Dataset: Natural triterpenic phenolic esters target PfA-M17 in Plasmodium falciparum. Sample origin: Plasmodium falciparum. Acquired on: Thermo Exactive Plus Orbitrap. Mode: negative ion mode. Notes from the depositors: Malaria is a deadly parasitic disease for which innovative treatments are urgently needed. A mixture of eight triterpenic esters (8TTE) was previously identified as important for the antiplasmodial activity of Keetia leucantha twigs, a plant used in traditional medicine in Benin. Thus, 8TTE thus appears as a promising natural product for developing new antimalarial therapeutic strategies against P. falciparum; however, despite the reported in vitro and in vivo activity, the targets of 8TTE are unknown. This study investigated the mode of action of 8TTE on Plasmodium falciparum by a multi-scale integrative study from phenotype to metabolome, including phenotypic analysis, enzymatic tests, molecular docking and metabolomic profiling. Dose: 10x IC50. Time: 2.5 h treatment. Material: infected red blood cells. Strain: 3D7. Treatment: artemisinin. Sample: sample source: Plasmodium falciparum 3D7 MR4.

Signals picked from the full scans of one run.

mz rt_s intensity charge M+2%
326.196 1143 1.1e7 1 -
281.175 1143 5.5e6 1 -
254.175 1144 1.1e7 1 -
344.242 1145 4.1e6 1 -
354.227 1146 3.8e7 1 2
280.190 1146 2.1e7 1 2
326.232 1147 3.0e7 1 1
266.211 1147 8.9e6 1 -
316.211 1148 3.4e7 1 1
376.232 1148 7.9e6 1 -
266.175 1148 6.2e6 1 -
284.185 1149 1.6e7 1 -
340.211 1149 1.5e7 1 2
256.191 1149 1.1e7 1 -
359.253 1150 1.1e7 1 -
416.020 1150 1.2e7 1 6
286.201 1150 7.8e6 1 -
295.201 1150 6.6e6 - -
613.404 1150 4.4e6 1 7
296.185 1151 1.2e8 1 1
284.222 1151 8.3e6 1 -
593.378 1151 5.6e6 1 -
596.425 1151 4.5e6 1 -
369.238 1153 4.0e7 1 2
309.217 1153 5.0e6 1 -
343.258 1154 1.2e8 1 2
346.221 1154 5.2e6 1 -
312.289 1154 5.7e7 1 2
283.238 1154 1.3e7 1 -
342.299 1154 9.0e6 1 -
374.306 1154 8.1e6 1 -
297.217 1154 7.6e6 1 -
357.238 1154 5.7e6 1 -
330.227 1154 4.6e6 1 -
312.180 1155 5.1e7 1 1
348.263 1155 1.6e7 1 -
353.243 1155 1.6e7 1 -
314.196 1155 2.0e7 1 -
579.399 1155 5.9e6 1 -
373.269 1155 5.2e6 1 -
328.211 1156 1.8e7 1 -
276.159 1156 4.5e6 1 -
636.456 1156 4.5e6 1 -
595.394 1156 1.8e7 1 6
595.503 1157 1.2e7 1 7
342.227 1158 1.5e8 1 2
282.206 1158 6.8e7 1 1
318.182 1158 1.5e7 1 30
509.357 1158 9.5e6 1 5
565.419 1158 7.2e6 1 6
370.258 1158 6.3e6 1 -
510.389 1158 4.7e6 1 -
499.373 1159 7.0e6 1 -
383.253 1160 9.8e6 1 -
320.206 1160 7.0e6 - -
342.244 1160 6.4e6 - -
266.211 1160 5.4e6 1 -
294.217 1160 4.7e6 1 -
360.238 1161 2.9e7 1 2
341.243 1162 5.3e7 1 2
399.321 1162 2.5e7 1 3
281.222 1162 2.0e7 1 -
256.191 1163 2.0e7 1 -
265.227 1163 1.5e7 1 -
380.242 1163 7.5e6 1 -
324.217 1164 8.7e6 1 -
297.217 1164 8.4e6 1 -
300.216 1164 8.2e6 1 -
388.322 1165 1.8e7 1 2
653.617 1165 9.2e6 1 10
650.472 1165 7.3e6 1 5
387.326 1165 4.2e6 1 97
326.305 1165 2.4e8 1 2
367.258 1165 2.4e8 1 2
735.524 1165 1.4e7 1 9
252.159 1166 1.4e7 1 -
667.498 1166 4.4e6 1 10
636.456 1167 4.7e6 1 -
260.185 1167 4.5e6 1 -
595.503 1167 4.3e6 1 -
268.190 1167 1.0e8 1 1
537.388 1167 4.8e6 1 -
395.289 1168 9.5e6 1 -
298.201 1168 4.6e7 1 1
326.233 1168 2.3e7 1 2
677.482 1169 1.1e7 1 8
578.415 1169 1.1e7 1 6
335.269 1169 6.1e6 1 -
309.217 1170 3.2e7 1 1
608.425 1170 1.0e7 1 6
369.238 1170 3.3e7 1 4
345.193 1170 6.9e6 1 32
394.258 1172 4.9e7 1 3
334.237 1173 6.9e6 1 -
350.232 1173 5.0e6 1 -
385.306 1173 4.2e6 1 -
270.206 1175 1.2e7 1 -
299.232 1176 1.6e7 1 -
275.185 1176 9.9e6 1 -
280.191 1177 5.1e7 1 1
340.211 1177 1.0e7 1 13
330.183 1177 6.6e6 1 35
354.227 1177 1.5e8 1 2
359.253 1177 2.4e7 1 2
251.151 1177 9.0e6 1 -
382.258 1177 5.5e6 1 -
282.206 1178 2.5e8 1 1
342.227 1178 1.9e8 1 2
283.209 1178 4.3e7 1 -
328.211 1178 1.1e7 1 -
337.285 1178 7.3e6 1 -
318.183 1178 7.0e6 1 31
370.258 1178 6.7e6 1 -
621.518 1178 2.3e7 1 8
607.503 1178 4.3e6 1 -
609.518 1179 3.1e7 1 8
330.227 1179 5.3e6 1 -
326.305 1180 2.7e8 1 2
388.322 1180 2.5e7 1 2
653.617 1180 1.2e7 1 11
252.159 1181 6.3e6 1 -
387.326 1181 6.2e6 1 89
437.336 1181 1.5e7 1 4
475.362 1181 1.5e7 1 5
513.388 1181 1.1e7 1 5
525.388 1181 6.3e6 1 -
381.274 1182 1.7e7 1 2
557.487 1182 1.1e7 1 6
409.342 1182 8.4e6 1 4
310.201 1182 5.1e6 1 -
313.248 1182 4.7e6 1 -
254.211 1183 1.3e7 1 -
292.192 1183 1.1e7 1 4
461.358 1183 7.7e6 1 -
372.274 1183 7.2e6 1 8
512.405 1184 6.1e6 1 -
439.316 1184 1.1e7 1 4
277.180 1184 8.3e6 1 -
341.243 1185 1.5e7 1 -
281.222 1185 5.6e6 1 -
565.420 1187 5.3e6 1 -
282.206 1188 8.3e7 1 1
270.206 1188 9.7e6 1 -
279.207 1188 5.5e6 1 -
316.248 1188 8.5e6 1 -
617.451 1188 6.3e6 1 -
337.248 1188 4.4e6 1 -
394.258 1189 7.5e7 1 3
312.217 1189 4.2e7 1 1
344.243 1189 1.7e7 1 2
256.191 1189 4.3e6 1 -
395.289 1190 8.4e6 1 -
334.237 1190 4.8e6 1 -
397.305 1190 4.3e6 1 -
355.259 1191 5.9e6 1 -
369.274 1191 4.9e6 1 -
360.238 1191 6.6e7 1 2
272.222 1191 7.0e6 1 -
332.243 1192 1.0e7 1 -
396.273 1192 8.8e6 1 3
411.285 1193 1.1e7 1 3
351.264 1193 6.7e6 1 -
252.196 1193 5.7e6 1 -
403.258 1195 5.5e6 1 -
343.259 1196 2.0e7 1 2
283.238 1196 7.6e6 1 -
323.233 1197 5.7e6 1 -
284.222 1198 1.4e7 1 -
263.212 1199 2.4e7 1 2
332.243 1199 9.6e6 1 -
257.165 1199 4.5e6 1 -
357.238 1200 1.3e7 1 2
409.305 1201 4.6e6 1 -
325.248 1202 7.0e7 1 2
265.227 1202 2.0e7 1 1
371.326 1202 9.7e6 1 -
427.279 1202 4.6e6 1 -
328.211 1203 1.2e7 1 -
279.206 1203 7.4e6 1 -
335.232 1203 6.1e6 1 -
268.191 1203 5.9e6 1 -
299.233 1204 2.4e7 1 1
335.209 1204 5.4e6 1 33
324.217 1205 3.0e7 1 1
368.243 1205 1.2e7 1 -
352.248 1205 5.1e6 1 -
264.196 1205 4.8e6 1 -
425.300 1207 1.9e7 1 3
351.264 1209 4.4e7 1 2
292.191 1209 5.4e6 1 -
393.274 1210 4.7e6 1 -
371.290 1210 4.2e6 1 -
342.227 1211 3.8e7 1 2
453.368 1211 7.8e6 1 4
553.420 1211 5.5e6 1 -
332.223 1211 4.4e6 - -
270.206 1212 6.3e7 1 1
399.321 1212 4.5e6 1 -
537.425 1213 5.6e6 1 -
398.253 1213 4.6e6 - -
